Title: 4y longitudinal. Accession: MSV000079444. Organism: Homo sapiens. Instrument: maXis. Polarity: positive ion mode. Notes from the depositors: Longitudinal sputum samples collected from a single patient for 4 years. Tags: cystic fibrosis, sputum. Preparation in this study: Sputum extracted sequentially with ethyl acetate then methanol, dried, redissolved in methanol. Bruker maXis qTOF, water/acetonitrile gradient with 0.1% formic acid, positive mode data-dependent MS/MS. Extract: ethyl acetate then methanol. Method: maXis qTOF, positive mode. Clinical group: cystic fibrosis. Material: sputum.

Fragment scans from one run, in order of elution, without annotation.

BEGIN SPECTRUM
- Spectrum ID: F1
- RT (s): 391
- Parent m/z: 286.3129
{122.961, 45%}
{148.120, 51%}
{154.942, 42%}
{156.950, 39%}
{176.900, 57%}
{183.073, 46%}
{185.906, 58%}
{189.026, 44%}
{197.959, 69%}
{198.917, 48%}
{202.906, 63%}
{215.890, 56%}
{224.895, 53%}
{228.929, 62%}
{234.935, 46%}
{235.918, 58%}
{242.914, 56%}
{244.935, 48%}
{252.900, 37%}
{260.920, 100%}
{260.945, 42%}
{262.929, 77%}
END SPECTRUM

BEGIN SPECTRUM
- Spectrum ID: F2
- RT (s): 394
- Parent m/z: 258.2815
{134.946, 22%}
{140.914, 30%}
{164.969, 21%}
{165.066, 24%}
{176.934, 23%}
{182.914, 24%}
{194.907, 23%}
{196.907, 26%}
{198.914, 21%}
{199.917, 24%}
{200.926, 34%}
{209.943, 24%}
{210.927, 30%}
{211.955, 27%}
{212.921, 21%}
{215.087, 26%}
{218.940, 56%}
{230.936, 45%}
{234.944, 23%}
{236.949, 100%}
{237.952, 33%}
{254.959, 31%}
END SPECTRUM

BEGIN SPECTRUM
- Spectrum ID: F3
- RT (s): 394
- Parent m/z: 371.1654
{134.952, 27%}
{139.030, 28%}
{140.152, 22%}
{228.187, 23%}
{249.918, 22%}
{257.849, 22%}
{264.057, 20%}
{283.265, 100%}
{284.267, 36%}
{291.938, 23%}
{292.915, 24%}
{295.866, 29%}
{296.890, 28%}
{303.916, 23%}
{313.106, 20%}
{325.054, 23%}
{328.887, 27%}
{329.970, 22%}
{334.301, 22%}
{351.361, 26%}
{352.896, 23%}
{355.330, 31%}
END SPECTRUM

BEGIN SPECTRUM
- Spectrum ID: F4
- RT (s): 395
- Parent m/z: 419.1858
{124.044, 21%}
{124.997, 21%}
{149.027, 26%}
{201.028, 19%}
{283.188, 18%}
{286.880, 23%}
{294.911, 20%}
{295.202, 21%}
{301.821, 25%}
{316.875, 19%}
{320.919, 19%}
{321.223, 28%}
{329.848, 20%}
{330.397, 19%}
{343.191, 20%}
{357.194, 28%}
{358.866, 19%}
{359.874, 23%}
{367.109, 21%}
{379.354, 23%}
{379.862, 26%}
{419.183, 100%}
END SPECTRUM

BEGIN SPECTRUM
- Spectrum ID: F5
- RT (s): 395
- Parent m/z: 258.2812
{105.071, 21%}
{130.924, 22%}
{152.979, 28%}
{153.018, 23%}
{153.916, 27%}
{158.934, 31%}
{164.925, 28%}
{172.071, 28%}
{172.886, 22%}
{177.904, 30%}
{198.915, 34%}
{200.928, 100%}
{200.955, 31%}
{209.957, 28%}
{216.934, 56%}
{218.937, 60%}
{219.936, 33%}
{227.031, 26%}
{234.941, 53%}
{236.947, 77%}
{254.962, 72%}
{256.305, 25%}
END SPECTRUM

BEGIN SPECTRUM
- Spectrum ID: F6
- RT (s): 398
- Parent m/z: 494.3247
{184.076, 44%}
{189.050, 50%}
{204.082, 50%}
{215.987, 46%}
{220.942, 44%}
{328.898, 50%}
{353.303, 100%}
{353.335, 69%}
{354.311, 72%}
{383.163, 73%}
{384.879, 46%}
{387.056, 46%}
{388.016, 56%}
{390.856, 45%}
{401.174, 42%}
{401.887, 54%}
{406.813, 58%}
{415.063, 51%}
{420.857, 50%}
{424.097, 59%}
{431.833, 47%}
{471.234, 46%}
END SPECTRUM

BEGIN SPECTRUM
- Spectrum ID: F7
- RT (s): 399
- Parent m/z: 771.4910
{104.106, 17%}
{184.076, 92%}
{185.073, 19%}
{282.167, 14%}
{304.902, 12%}
{311.243, 11%}
{313.078, 14%}
{411.204, 12%}
{497.135, 12%}
{516.774, 11%}
{570.264, 17%}
{589.708, 13%}
{610.245, 12%}
{619.137, 12%}
{623.403, 13%}
{625.074, 11%}
{629.740, 15%}
{638.711, 11%}
{639.305, 14%}
{639.737, 15%}
{640.271, 11%}
{771.492, 100%}
END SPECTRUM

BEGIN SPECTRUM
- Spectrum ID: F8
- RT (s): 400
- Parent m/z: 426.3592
{110.105, 62%}
{121.105, 70%}
{144.100, 81%}
{180.930, 64%}
{226.992, 100%}
{272.907, 71%}
{283.137, 76%}
{298.201, 67%}
{305.188, 66%}
{309.283, 65%}
{318.855, 66%}
{325.094, 79%}
{328.389, 81%}
{342.250, 65%}
{342.822, 73%}
{344.915, 76%}
{358.370, 70%}
{363.844, 81%}
{371.166, 67%}
{401.851, 65%}
{419.173, 64%}
{424.380, 71%}
END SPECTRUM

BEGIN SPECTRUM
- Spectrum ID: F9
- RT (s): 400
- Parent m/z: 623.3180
{140.138, 74%}
{187.028, 47%}
{203.053, 74%}
{265.010, 58%}
{283.017, 100%}
{313.226, 60%}
{341.305, 52%}
{342.309, 60%}
{379.064, 57%}
{392.873, 65%}
{434.737, 86%}
{444.260, 52%}
{454.826, 58%}
{461.268, 53%}
{468.770, 65%}
{475.750, 57%}
{484.244, 49%}
{521.417, 65%}
{524.831, 60%}
{527.200, 50%}
{540.026, 52%}
{564.783, 49%}
END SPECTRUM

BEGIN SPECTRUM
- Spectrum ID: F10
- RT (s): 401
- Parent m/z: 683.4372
{107.971, 10%}
{193.119, 10%}
{256.980, 11%}
{270.093, 15%}
{291.164, 14%}
{301.130, 13%}
{318.095, 13%}
{358.843, 15%}
{396.182, 13%}
{399.361, 10%}
{406.813, 11%}
{436.856, 19%}
{524.831, 14%}
{530.812, 10%}
{552.824, 14%}
{571.781, 11%}
{590.787, 10%}
{592.752, 9%}
{600.989, 9%}
{639.295, 10%}
{679.401, 10%}
{683.438, 100%}
END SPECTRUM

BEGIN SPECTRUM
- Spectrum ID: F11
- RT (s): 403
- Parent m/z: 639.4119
{301.157, 5%}
{348.205, 6%}
{361.230, 8%}
{374.201, 5%}
{392.857, 8%}
{400.866, 8%}
{434.107, 5%}
{436.889, 8%}
{442.841, 5%}
{458.848, 7%}
{498.818, 8%}
{502.782, 6%}
{510.756, 7%}
{516.774, 6%}
{534.799, 5%}
{551.496, 6%}
{552.796, 7%}
{556.236, 7%}
{563.790, 6%}
{582.755, 5%}
{626.179, 6%}
{639.416, 100%}
END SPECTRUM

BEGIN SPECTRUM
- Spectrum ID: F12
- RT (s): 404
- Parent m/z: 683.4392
{132.986, 18%}
{336.116, 24%}
{337.204, 16%}
{351.328, 13%}
{396.372, 11%}
{413.180, 16%}
{420.837, 17%}
{458.856, 18%}
{459.825, 19%}
{467.831, 15%}
{500.410, 16%}
{539.888, 16%}
{541.776, 19%}
{551.501, 17%}
{554.820, 12%}
{561.194, 15%}
{581.123, 17%}
{585.742, 16%}
{605.099, 16%}
{618.206, 15%}
{680.268, 18%}
{683.438, 100%}
END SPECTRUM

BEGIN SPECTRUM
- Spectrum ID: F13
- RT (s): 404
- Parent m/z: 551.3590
{190.984, 12%}
{196.988, 12%}
{197.992, 11%}
{207.997, 34%}
{220.934, 9%}
{223.090, 10%}
{245.995, 12%}
{303.157, 11%}
{310.116, 11%}
{341.309, 9%}
{342.329, 9%}
{379.998, 10%}
{392.333, 11%}
{437.951, 11%}
{443.260, 20%}
{461.267, 13%}
{462.275, 11%}
{462.307, 12%}
{491.789, 13%}
{506.819, 18%}
{529.158, 11%}
{551.356, 100%}
END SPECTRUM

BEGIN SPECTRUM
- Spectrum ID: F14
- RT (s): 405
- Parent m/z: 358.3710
{106.086, 10%}
{107.092, 5%}
{177.067, 5%}
{192.953, 7%}
{224.949, 5%}
{226.905, 5%}
{246.863, 6%}
{247.123, 4%}
{263.886, 5%}
{290.906, 5%}
{296.935, 5%}
{298.951, 5%}
{299.912, 6%}
{312.202, 6%}
{314.340, 10%}
{327.891, 5%}
{328.887, 5%}
{340.359, 41%}
{341.265, 5%}
{342.368, 6%}
{351.902, 6%}
{358.370, 100%}
END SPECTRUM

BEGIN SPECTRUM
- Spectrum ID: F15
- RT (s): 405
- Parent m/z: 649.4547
{107.967, 5%}
{117.092, 6%}
{138.051, 5%}
{409.249, 4%}
{465.235, 5%}
{476.337, 6%}
{480.860, 5%}
{499.734, 5%}
{500.223, 6%}
{520.799, 6%}
{521.794, 5%}
{526.318, 4%}
{527.771, 4%}
{528.334, 4%}
{547.829, 5%}
{562.364, 6%}
{566.767, 4%}
{585.059, 6%}
{589.196, 5%}
{601.550, 5%}
{620.227, 6%}
{649.454, 100%}
END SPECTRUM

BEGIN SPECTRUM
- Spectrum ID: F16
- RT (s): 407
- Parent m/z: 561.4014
{173.077, 3%}
{217.120, 2%}
{324.886, 2%}
{332.227, 3%}
{334.894, 3%}
{336.043, 2%}
{370.881, 2%}
{389.892, 2%}
{396.277, 4%}
{411.798, 4%}
{452.852, 3%}
{455.197, 3%}
{463.232, 3%}
{474.258, 3%}
{477.245, 4%}
{492.817, 3%}
{496.199, 2%}
{496.336, 3%}
{501.292, 2%}
{503.348, 3%}
{517.394, 2%}
{561.403, 100%}
END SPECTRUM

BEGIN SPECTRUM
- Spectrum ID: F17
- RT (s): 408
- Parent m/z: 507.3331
{107.083, 11%}
{109.103, 10%}
{120.972, 8%}
{270.879, 8%}
{306.862, 8%}
{321.180, 9%}
{331.385, 10%}
{352.892, 8%}
{367.318, 8%}
{371.891, 8%}
{377.256, 9%}
{381.181, 8%}
{391.773, 7%}
{397.880, 10%}
{401.177, 8%}
{404.796, 8%}
{450.843, 8%}
{454.807, 8%}
{462.279, 9%}
{464.304, 9%}
{488.422, 8%}
{507.334, 100%}
END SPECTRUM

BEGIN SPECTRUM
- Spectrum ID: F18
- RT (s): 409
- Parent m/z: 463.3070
{109.103, 8%}
{133.062, 8%}
{188.064, 7%}
{215.055, 7%}
{239.089, 11%}
{275.170, 12%}
{299.902, 15%}
{311.882, 8%}
{321.215, 8%}
{326.344, 9%}
{326.836, 9%}
{339.221, 9%}
{341.221, 10%}
{350.794, 8%}
{362.354, 7%}
{363.294, 9%}
{364.862, 8%}
{402.849, 8%}
{414.192, 8%}
{445.227, 8%}
{451.223, 10%}
{463.306, 100%}
END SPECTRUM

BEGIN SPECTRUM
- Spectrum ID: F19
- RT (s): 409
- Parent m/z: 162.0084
{88.950, 9%}
{97.959, 61%}
{106.966, 51%}
{115.974, 55%}
{116.933, 56%}
{117.036, 40%}
{120.023, 36%}
{121.092, 51%}
{122.950, 33%}
{133.982, 33%}
{134.092, 59%}
{134.946, 43%}
{135.107, 100%}
{146.079, 51%}
{146.102, 63%}
{148.117, 65%}
{152.958, 67%}
{157.959, 32%}
{158.974, 61%}
END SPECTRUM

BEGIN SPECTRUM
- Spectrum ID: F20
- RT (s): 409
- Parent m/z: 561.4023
{137.092, 13%}
{153.090, 14%}
{184.078, 15%}
{264.899, 15%}
{296.194, 17%}
{311.906, 15%}
{317.293, 15%}
{320.898, 13%}
{336.875, 17%}
{414.739, 17%}
{422.324, 13%}
{433.994, 22%}
{436.843, 15%}
{446.875, 15%}
{459.355, 14%}
{465.321, 14%}
{480.485, 15%}
{480.859, 13%}
{482.769, 16%}
{488.805, 17%}
{514.803, 15%}
{561.402, 100%}
END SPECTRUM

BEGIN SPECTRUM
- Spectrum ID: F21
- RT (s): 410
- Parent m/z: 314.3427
{140.917, 50%}
{158.930, 43%}
{170.934, 46%}
{176.940, 50%}
{183.105, 43%}
{204.953, 34%}
{207.892, 53%}
{221.189, 43%}
{228.979, 52%}
{231.894, 58%}
{236.937, 36%}
{240.905, 44%}
{243.113, 63%}
{243.936, 40%}
{260.917, 41%}
{261.935, 100%}
{274.889, 40%}
{276.896, 36%}
{278.909, 45%}
{291.904, 41%}
{292.908, 55%}
{296.866, 41%}
END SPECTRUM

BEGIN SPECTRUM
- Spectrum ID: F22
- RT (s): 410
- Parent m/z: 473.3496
{101.024, 4%}
{199.038, 4%}
{201.034, 3%}
{208.156, 4%}
{242.924, 3%}
{285.016, 4%}
{292.909, 3%}
{329.902, 4%}
{342.804, 4%}
{353.005, 3%}
{371.806, 5%}
{384.937, 4%}
{393.848, 4%}
{405.377, 4%}
{406.893, 4%}
{409.845, 4%}
{413.188, 3%}
{419.372, 3%}
{441.122, 5%}
{449.867, 5%}
{457.804, 3%}
{473.350, 100%}
END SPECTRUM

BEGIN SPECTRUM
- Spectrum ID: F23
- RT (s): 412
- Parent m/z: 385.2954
{96.994, 19%}
{118.082, 16%}
{228.055, 16%}
{237.102, 16%}
{240.161, 21%}
{243.097, 16%}
{271.319, 18%}
{274.854, 18%}
{280.931, 22%}
{288.893, 22%}
{296.078, 16%}
{297.289, 35%}
{306.898, 18%}
{314.880, 16%}
{318.905, 16%}
{324.325, 30%}
{328.905, 22%}
{331.228, 17%}
{336.864, 16%}
{359.016, 17%}
{369.377, 16%}
{385.296, 100%}
END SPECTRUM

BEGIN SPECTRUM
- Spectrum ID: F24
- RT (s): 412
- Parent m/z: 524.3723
{104.108, 34%}
{110.105, 4%}
{125.000, 7%}
{166.066, 6%}
{184.075, 100%}
{185.080, 10%}
{186.078, 4%}
{199.038, 8%}
{201.048, 6%}
{258.113, 10%}
{288.930, 4%}
{341.304, 9%}
{348.888, 4%}
{359.250, 5%}
{378.378, 4%}
{398.852, 5%}
{415.846, 6%}
{445.269, 4%}
{504.582, 4%}
{506.367, 5%}
{507.373, 6%}
{524.374, 15%}
END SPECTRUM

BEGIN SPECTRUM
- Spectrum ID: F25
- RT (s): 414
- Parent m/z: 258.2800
{96.926, 22%}
{134.947, 17%}
{145.016, 23%}
{158.934, 22%}
{170.947, 17%}
{188.064, 19%}
{190.968, 19%}
{194.935, 25%}
{198.920, 100%}
{200.930, 59%}
{201.923, 29%}
{212.921, 23%}
{216.939, 28%}
{218.892, 24%}
{218.941, 50%}
{234.941, 21%}
{235.939, 20%}
{236.951, 66%}
{237.950, 24%}
{245.917, 26%}
{253.949, 22%}
{254.951, 20%}
END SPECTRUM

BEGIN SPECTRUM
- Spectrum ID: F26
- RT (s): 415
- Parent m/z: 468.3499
{98.988, 14%}
{155.011, 15%}
{220.931, 12%}
{244.925, 12%}
{289.136, 12%}
{294.317, 100%}
{295.322, 20%}
{296.326, 12%}
{312.329, 31%}
{321.297, 10%}
{330.860, 13%}
{333.865, 11%}
{370.116, 13%}
{370.909, 11%}
{371.028, 14%}
{393.300, 11%}
{409.193, 11%}
{417.841, 11%}
{419.173, 13%}
{422.156, 11%}
{446.843, 12%}
{450.315, 10%}
END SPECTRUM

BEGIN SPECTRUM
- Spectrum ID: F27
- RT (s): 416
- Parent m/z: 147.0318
{105.011, 33%}
{106.004, 56%}
{106.048, 9%}
{119.075, 49%}
{122.016, 36%}
{122.936, 48%}
{124.016, 59%}
{131.963, 42%}
{133.072, 18%}
{134.099, 100%}
{134.945, 47%}
{135.107, 73%}
{138.964, 48%}
END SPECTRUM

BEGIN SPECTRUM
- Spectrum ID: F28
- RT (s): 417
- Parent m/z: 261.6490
{123.080, 13%}
{134.942, 20%}
{143.997, 16%}
{161.000, 20%}
{170.971, 16%}
{172.936, 14%}
{180.946, 17%}
{191.956, 18%}
{200.924, 26%}
{201.997, 24%}
{211.949, 20%}
{212.071, 19%}
{213.156, 14%}
{218.939, 100%}
{219.942, 26%}
{223.962, 18%}
{236.950, 93%}
{237.789, 15%}
{237.950, 17%}
{238.963, 21%}
{254.951, 30%}
{259.930, 21%}
END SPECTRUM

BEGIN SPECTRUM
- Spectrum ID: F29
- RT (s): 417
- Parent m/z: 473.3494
{104.106, 9%}
{131.075, 12%}
{154.944, 13%}
{206.154, 11%}
{267.116, 9%}
{270.889, 10%}
{283.054, 8%}
{292.861, 9%}
{302.897, 11%}
{358.922, 9%}
{359.001, 11%}
{360.848, 13%}
{360.885, 13%}
{361.214, 11%}
{366.895, 10%}
{383.260, 8%}
{424.831, 9%}
{430.829, 9%}
{438.805, 10%}
{462.222, 13%}
{470.741, 9%}
{473.347, 100%}
END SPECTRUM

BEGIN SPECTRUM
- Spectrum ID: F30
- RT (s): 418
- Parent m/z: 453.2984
{135.051, 10%}
{153.053, 13%}
{177.125, 10%}
{221.924, 10%}
{237.912, 9%}
{242.927, 11%}
{290.862, 12%}
{295.195, 10%}
{313.208, 10%}
{327.877, 11%}
{334.862, 10%}
{352.862, 11%}
{354.871, 10%}
{364.843, 10%}
{385.187, 14%}
{388.896, 11%}
{396.978, 10%}
{404.866, 12%}
{426.157, 11%}
{434.293, 10%}
{451.298, 12%}
{453.296, 100%}
END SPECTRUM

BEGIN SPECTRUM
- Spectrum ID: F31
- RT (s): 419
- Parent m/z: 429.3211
{168.092, 14%}
{222.001, 12%}
{244.144, 13%}
{273.852, 14%}
{292.919, 14%}
{294.908, 16%}
{295.212, 17%}
{311.298, 57%}
{312.297, 19%}
{314.319, 14%}
{324.337, 12%}
{324.366, 12%}
{331.219, 22%}
{332.216, 13%}
{337.178, 15%}
{338.213, 13%}
{346.399, 14%}
{352.868, 14%}
{356.363, 13%}
{383.038, 13%}
{388.864, 17%}
{429.323, 100%}
END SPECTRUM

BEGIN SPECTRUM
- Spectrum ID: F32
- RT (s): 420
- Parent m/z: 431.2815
{289.184, 16%}
{311.297, 100%}
{312.302, 13%}
{312.909, 15%}
{316.245, 12%}
{319.858, 14%}
{320.898, 14%}
{322.848, 12%}
{326.923, 12%}
{350.884, 15%}
{364.034, 13%}
{370.888, 19%}
{372.271, 13%}
{374.386, 15%}
{375.249, 12%}
{389.166, 13%}
{399.858, 12%}
{404.328, 16%}
{407.022, 13%}
{407.877, 14%}
{429.320, 51%}
{431.283, 59%}
END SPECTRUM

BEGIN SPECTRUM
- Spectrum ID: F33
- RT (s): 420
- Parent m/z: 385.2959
{135.005, 17%}
{149.015, 15%}
{163.014, 20%}
{178.944, 18%}
{189.050, 19%}
{213.930, 15%}
{214.918, 15%}
{222.891, 20%}
{261.048, 16%}
{269.005, 19%}
{273.858, 16%}
{274.844, 13%}
{312.916, 13%}
{315.361, 13%}
{318.912, 15%}
{325.345, 15%}
{331.214, 17%}
{339.386, 20%}
{341.865, 19%}
{362.972, 13%}
{366.000, 20%}
{385.295, 100%}
END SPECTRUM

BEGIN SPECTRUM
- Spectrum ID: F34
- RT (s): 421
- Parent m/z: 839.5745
{104.108, 24%}
{158.964, 22%}
{171.119, 27%}
{205.112, 27%}
{416.402, 22%}
{551.506, 31%}
{628.262, 35%}
{656.304, 20%}
{669.586, 47%}
{686.719, 23%}
{709.715, 20%}
{719.264, 22%}
{724.799, 22%}
{751.509, 24%}
{759.458, 28%}
{763.142, 21%}
{772.750, 32%}
{793.546, 23%}
{794.830, 24%}
{813.096, 23%}
{837.532, 25%}
{839.576, 100%}
END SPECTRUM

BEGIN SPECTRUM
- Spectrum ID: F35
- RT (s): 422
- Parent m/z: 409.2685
{135.100, 51%}
{215.055, 56%}
{274.286, 51%}
{279.213, 48%}
{285.803, 60%}
{297.223, 75%}
{306.904, 56%}
{310.916, 49%}
{313.208, 77%}
{319.869, 55%}
{321.034, 49%}
{331.860, 53%}
{334.863, 53%}
{337.675, 53%}
{350.877, 49%}
{359.254, 78%}
{364.865, 54%}
{370.881, 67%}
{371.162, 60%}
{388.059, 52%}
{406.761, 50%}
{409.271, 100%}
END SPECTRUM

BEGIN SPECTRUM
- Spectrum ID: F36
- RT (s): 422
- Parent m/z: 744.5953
{107.967, 13%}
{133.088, 24%}
{164.007, 12%}
{178.125, 12%}
{184.075, 100%}
{185.079, 40%}
{186.075, 14%}
{226.953, 15%}
{349.186, 16%}
{384.754, 15%}
{542.800, 11%}
{547.335, 11%}
{588.786, 12%}
{592.762, 13%}
{605.546, 15%}
{605.765, 17%}
{606.568, 16%}
{614.767, 13%}
{644.736, 12%}
{645.015, 11%}
{705.713, 10%}
{744.589, 12%}
END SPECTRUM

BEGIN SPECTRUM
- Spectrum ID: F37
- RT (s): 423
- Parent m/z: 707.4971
{98.986, 7%}
{147.029, 6%}
{184.074, 29%}
{185.078, 5%}
{186.083, 5%}
{205.143, 4%}
{233.041, 4%}
{309.206, 4%}
{362.873, 4%}
{377.221, 4%}
{421.388, 5%}
{440.311, 6%}
{444.216, 5%}
{492.826, 5%}
{504.515, 4%}
{528.485, 4%}
{568.779, 4%}
{573.243, 6%}
{606.740, 4%}
{611.864, 4%}
{616.797, 6%}
{707.496, 100%}
END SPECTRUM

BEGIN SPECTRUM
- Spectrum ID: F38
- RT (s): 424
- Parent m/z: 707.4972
{184.075, 49%}
{185.082, 5%}
{260.178, 5%}
{353.218, 4%}
{361.971, 4%}
{427.217, 5%}
{446.177, 4%}
{479.260, 4%}
{486.853, 4%}
{501.323, 4%}
{514.803, 4%}
{524.831, 4%}
{538.247, 5%}
{563.521, 5%}
{565.266, 5%}
{573.767, 4%}
{574.249, 4%}
{617.034, 4%}
{620.782, 6%}
{688.786, 6%}
{705.729, 4%}
{707.495, 100%}
END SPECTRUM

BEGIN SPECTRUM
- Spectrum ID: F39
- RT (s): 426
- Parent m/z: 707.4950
{184.074, 100%}
{185.083, 18%}
{186.079, 9%}
{329.226, 11%}
{385.175, 12%}
{409.044, 10%}
{453.221, 10%}
{470.849, 11%}
{485.769, 13%}
{489.805, 11%}
{494.861, 10%}
{512.224, 10%}
{532.248, 9%}
{545.279, 8%}
{545.883, 13%}
{565.910, 8%}
{567.800, 12%}
{596.781, 10%}
{618.795, 18%}
{631.274, 9%}
{658.713, 10%}
{707.498, 63%}
END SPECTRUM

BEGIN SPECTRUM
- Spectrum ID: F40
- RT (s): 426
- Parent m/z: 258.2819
{131.088, 33%}
{136.936, 28%}
{140.928, 26%}
{142.019, 31%}
{146.061, 32%}
{146.918, 34%}
{170.906, 29%}
{182.917, 29%}
{194.908, 30%}
{197.044, 31%}
{198.915, 27%}
{200.930, 69%}
{201.952, 35%}
{211.104, 30%}
{216.931, 58%}
{218.936, 100%}
{229.940, 30%}
{234.942, 46%}
{236.948, 55%}
{245.122, 27%}
{252.953, 29%}
{254.955, 29%}
END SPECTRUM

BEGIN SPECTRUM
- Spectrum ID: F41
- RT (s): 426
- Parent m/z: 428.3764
{91.055, 64%}
{127.151, 64%}
{131.027, 50%}
{162.940, 55%}
{184.070, 71%}
{191.039, 51%}
{198.968, 50%}
{214.921, 58%}
{225.995, 55%}
{285.954, 63%}
{288.920, 52%}
{314.884, 59%}
{321.221, 100%}
{332.176, 51%}
{339.223, 59%}
{342.012, 53%}
{343.235, 69%}
{344.861, 57%}
{364.919, 61%}
{395.287, 69%}
{410.434, 67%}
{420.176, 53%}
END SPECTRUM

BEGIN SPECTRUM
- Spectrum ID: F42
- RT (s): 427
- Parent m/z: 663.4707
{104.102, 12%}
{120.078, 7%}
{138.060, 13%}
{249.110, 8%}
{255.127, 11%}
{314.711, 7%}
{368.865, 11%}
{399.238, 10%}
{488.867, 10%}
{503.889, 15%}
{510.801, 9%}
{525.771, 11%}
{529.808, 12%}
{550.767, 8%}
{561.774, 9%}
{601.760, 12%}
{606.269, 13%}
{615.176, 9%}
{617.340, 11%}
{623.776, 10%}
{661.479, 8%}
{663.471, 100%}
END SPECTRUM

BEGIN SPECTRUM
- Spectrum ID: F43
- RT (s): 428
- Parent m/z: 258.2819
{132.899, 42%}
{138.990, 34%}
{172.034, 38%}
{182.919, 36%}
{194.952, 36%}
{198.921, 100%}
{198.957, 44%}
{199.912, 36%}
{200.922, 71%}
{200.952, 38%}
{201.915, 36%}
{201.943, 38%}
{209.047, 28%}
{212.924, 74%}
{216.924, 51%}
{218.937, 81%}
{233.865, 30%}
{234.949, 72%}
{236.953, 67%}
{252.952, 53%}
{253.946, 29%}
{254.952, 36%}
END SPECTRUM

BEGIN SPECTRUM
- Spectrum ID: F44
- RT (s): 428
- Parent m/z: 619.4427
{117.087, 6%}
{120.076, 8%}
{133.987, 9%}
{277.208, 6%}
{290.963, 6%}
{307.050, 7%}
{326.264, 9%}
{348.959, 8%}
{394.808, 6%}
{404.856, 7%}
{416.804, 5%}
{452.895, 5%}
{479.818, 7%}
{494.834, 8%}
{498.813, 8%}
{499.222, 6%}
{502.826, 5%}
{526.711, 6%}
{539.999, 6%}
{574.821, 6%}
{617.731, 7%}
{619.442, 100%}
END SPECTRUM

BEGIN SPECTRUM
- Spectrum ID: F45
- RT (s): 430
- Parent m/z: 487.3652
{136.931, 5%}
{160.924, 4%}
{282.903, 5%}
{292.919, 7%}
{307.082, 5%}
{312.909, 5%}
{326.887, 5%}
{343.184, 4%}
{352.874, 4%}
{356.014, 5%}
{364.224, 5%}
{375.978, 6%}
{380.817, 5%}
{392.857, 5%}
{394.840, 4%}
{397.188, 6%}
{409.342, 6%}
{422.860, 4%}
{446.875, 5%}
{475.212, 5%}
{485.317, 6%}
{487.364, 100%}
END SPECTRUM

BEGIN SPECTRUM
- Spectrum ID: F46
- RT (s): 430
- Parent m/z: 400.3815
{101.058, 13%}
{124.998, 12%}
{139.030, 10%}
{163.013, 12%}
{170.942, 11%}
{184.076, 11%}
{206.937, 13%}
{210.070, 14%}
{240.029, 10%}
{251.093, 12%}
{278.864, 11%}
{297.896, 14%}
{300.923, 11%}
{309.174, 11%}
{311.297, 100%}
{312.296, 21%}
{313.213, 12%}
{313.298, 18%}
{319.869, 14%}
{331.214, 23%}
{339.221, 19%}
{355.871, 14%}
END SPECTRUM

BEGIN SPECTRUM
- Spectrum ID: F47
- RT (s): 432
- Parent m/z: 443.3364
{143.065, 8%}
{166.062, 10%}
{166.134, 8%}
{166.935, 7%}
{181.029, 9%}
{184.076, 9%}
{213.991, 9%}
{214.093, 8%}
{222.879, 9%}
{240.874, 9%}
{260.120, 9%}
{286.685, 8%}
{296.198, 7%}
{296.880, 7%}
{324.918, 8%}
{333.886, 7%}
{339.877, 7%}
{340.916, 11%}
{360.383, 7%}
{415.850, 7%}
{432.859, 8%}
{443.335, 100%}
END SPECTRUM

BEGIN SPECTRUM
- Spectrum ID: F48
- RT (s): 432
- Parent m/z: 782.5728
{133.090, 29%}
{146.984, 27%}
{184.074, 100%}
{219.216, 29%}
{324.161, 32%}
{337.266, 26%}
{339.290, 25%}
{380.041, 36%}
{446.337, 26%}
{496.438, 30%}
{517.136, 35%}
{525.784, 24%}
{531.527, 27%}
{534.859, 29%}
{540.383, 30%}
{597.768, 29%}
{599.531, 35%}
{643.236, 34%}
{669.164, 35%}
{723.506, 26%}
{736.154, 26%}
{782.581, 99%}
END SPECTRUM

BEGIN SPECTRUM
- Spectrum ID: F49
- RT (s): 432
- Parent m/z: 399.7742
{95.087, 71%}
{156.136, 70%}
{251.093, 62%}
{267.975, 61%}
{285.080, 62%}
{292.364, 63%}
{293.289, 74%}
{298.858, 78%}
{311.190, 79%}
{311.297, 100%}
{312.302, 88%}
{320.695, 74%}
{321.207, 86%}
{322.351, 64%}
{339.224, 99%}
{339.866, 81%}
{357.062, 73%}
{360.118, 66%}
{369.393, 63%}
{378.275, 93%}
{380.914, 82%}
{398.232, 70%}
END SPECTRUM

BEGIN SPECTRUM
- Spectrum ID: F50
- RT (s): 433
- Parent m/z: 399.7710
{98.097, 57%}
{215.061, 55%}
{221.124, 54%}
{251.914, 53%}
{293.873, 78%}
{295.192, 53%}
{296.205, 56%}
{298.913, 61%}
{301.900, 57%}
{302.873, 53%}
{321.212, 96%}
{329.895, 93%}
{331.226, 58%}
{333.236, 65%}
{338.880, 65%}
{339.224, 100%}
{340.216, 64%}
{342.229, 55%}
{365.201, 54%}
{368.387, 78%}
{369.209, 71%}
{372.282, 57%}
END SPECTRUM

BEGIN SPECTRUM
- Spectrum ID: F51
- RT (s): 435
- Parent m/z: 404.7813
{245.246, 37%}
{292.899, 75%}
{295.195, 43%}
{303.185, 40%}
{310.910, 38%}
{313.205, 100%}
{313.291, 46%}
{315.902, 37%}
{320.899, 42%}
{331.218, 55%}
{337.153, 37%}
{337.214, 98%}
{341.085, 45%}
{343.191, 36%}
{350.899, 47%}
{352.919, 38%}
{355.207, 41%}
{355.244, 37%}
{364.260, 71%}
{364.771, 39%}
{373.270, 53%}
{387.280, 55%}
END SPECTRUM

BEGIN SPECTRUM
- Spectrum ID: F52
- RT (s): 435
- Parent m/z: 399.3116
{125.004, 6%}
{135.130, 6%}
{162.948, 5%}
{163.017, 6%}
{181.030, 5%}
{205.908, 5%}
{216.988, 5%}
{296.304, 5%}
{299.902, 6%}
{303.337, 5%}
{311.295, 7%}
{313.213, 6%}
{321.217, 10%}
{321.376, 6%}
{326.387, 6%}
{331.224, 6%}
{334.250, 5%}
{337.160, 5%}
{339.225, 14%}
{341.229, 5%}
{348.974, 5%}
{399.311, 100%}
END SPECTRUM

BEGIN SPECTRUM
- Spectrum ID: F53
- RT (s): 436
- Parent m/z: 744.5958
{123.084, 9%}
{184.074, 100%}
{185.075, 11%}
{270.319, 11%}
{293.236, 10%}
{345.203, 10%}
{400.965, 9%}
{423.306, 10%}
{486.116, 12%}
{522.831, 10%}
{541.822, 12%}
{573.300, 11%}
{591.803, 11%}
{605.552, 13%}
{618.765, 10%}
{630.774, 10%}
{637.700, 10%}
{640.704, 10%}
{652.714, 10%}
{684.524, 17%}
{688.771, 9%}
{741.477, 9%}
END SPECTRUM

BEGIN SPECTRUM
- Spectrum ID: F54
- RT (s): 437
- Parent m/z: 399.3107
{104.106, 9%}
{124.999, 12%}
{150.037, 11%}
{163.017, 20%}
{181.029, 10%}
{224.916, 9%}
{233.896, 9%}
{243.060, 8%}
{254.882, 9%}
{271.026, 9%}
{272.884, 9%}
{294.901, 9%}
{305.897, 11%}
{310.106, 10%}
{311.296, 14%}
{317.893, 8%}
{318.177, 11%}
{321.212, 26%}
{339.215, 14%}
{341.218, 11%}
{356.889, 9%}
{399.312, 100%}
END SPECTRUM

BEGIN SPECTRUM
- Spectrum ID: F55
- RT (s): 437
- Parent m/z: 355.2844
{150.090, 41%}
{212.932, 36%}
{218.939, 43%}
{224.910, 36%}
{233.017, 39%}
{240.986, 35%}
{250.246, 48%}
{250.964, 36%}
{256.878, 72%}
{267.708, 50%}
{274.883, 46%}
{276.883, 40%}
{287.859, 45%}
{290.895, 40%}
{291.089, 37%}
{292.905, 41%}
{295.979, 43%}
{303.150, 37%}
{308.912, 49%}
{311.921, 33%}
{318.887, 39%}
{355.281, 100%}
END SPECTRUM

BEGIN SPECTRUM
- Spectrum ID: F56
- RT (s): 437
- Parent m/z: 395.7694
{98.988, 72%}
{195.102, 60%}
{212.924, 59%}
{243.973, 63%}
{282.033, 65%}
{283.901, 62%}
{299.902, 55%}
{320.891, 71%}
{327.085, 74%}
{330.922, 72%}
{336.915, 74%}
{338.876, 73%}
{346.224, 59%}
{354.895, 62%}
{364.076, 71%}
{369.270, 63%}
{372.768, 100%}
{373.266, 57%}
{376.850, 97%}
{377.902, 74%}
{378.270, 67%}
{393.193, 64%}
END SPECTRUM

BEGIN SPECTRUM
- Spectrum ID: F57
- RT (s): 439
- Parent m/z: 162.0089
{97.995, 29%}
{101.956, 30%}
{115.970, 40%}
{124.975, 26%}
{134.042, 41%}
{134.102, 26%}
{134.949, 25%}
{135.102, 100%}
{142.991, 50%}
{145.074, 39%}
{146.063, 44%}
{146.081, 29%}
{148.110, 34%}
{149.117, 39%}
{156.079, 36%}
{156.965, 29%}
END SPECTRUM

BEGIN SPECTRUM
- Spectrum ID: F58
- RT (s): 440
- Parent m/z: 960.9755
{104.107, 100%}
{204.110, 59%}
{317.215, 49%}
{348.981, 38%}
{592.864, 30%}
{691.385, 33%}
{695.714, 34%}
{742.550, 34%}
{756.543, 52%}
{758.536, 30%}
{776.111, 32%}
{780.915, 55%}
{795.661, 32%}
{810.703, 38%}
{821.711, 39%}
{829.654, 44%}
{847.954, 37%}
{864.668, 41%}
{872.722, 32%}
{888.675, 50%}
{891.750, 54%}
{958.612, 30%}
END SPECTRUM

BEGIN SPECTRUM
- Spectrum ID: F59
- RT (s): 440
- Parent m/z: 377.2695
{136.933, 30%}
{164.933, 35%}
{180.978, 32%}
{210.977, 49%}
{256.885, 35%}
{275.894, 35%}
{276.901, 67%}
{278.892, 38%}
{279.170, 30%}
{292.911, 100%}
{294.896, 62%}
{295.904, 37%}
{312.911, 53%}
{314.231, 39%}
{314.898, 36%}
{317.247, 35%}
{327.884, 43%}
{332.216, 30%}
{332.923, 45%}
{334.032, 45%}
{354.907, 30%}
{356.878, 31%}
END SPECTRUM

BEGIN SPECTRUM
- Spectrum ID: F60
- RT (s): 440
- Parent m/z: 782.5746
{146.982, 29%}
{184.077, 53%}
{223.971, 29%}
{318.333, 22%}
{337.306, 28%}
{369.060, 23%}
{372.878, 23%}
{390.309, 22%}
{579.545, 21%}
{598.771, 23%}
{599.495, 21%}
{599.526, 21%}
{601.560, 25%}
{602.561, 26%}
{603.690, 24%}
{610.796, 23%}
{658.345, 23%}
{719.526, 24%}
{723.491, 25%}
{725.540, 27%}
{769.627, 21%}
{782.577, 100%}
END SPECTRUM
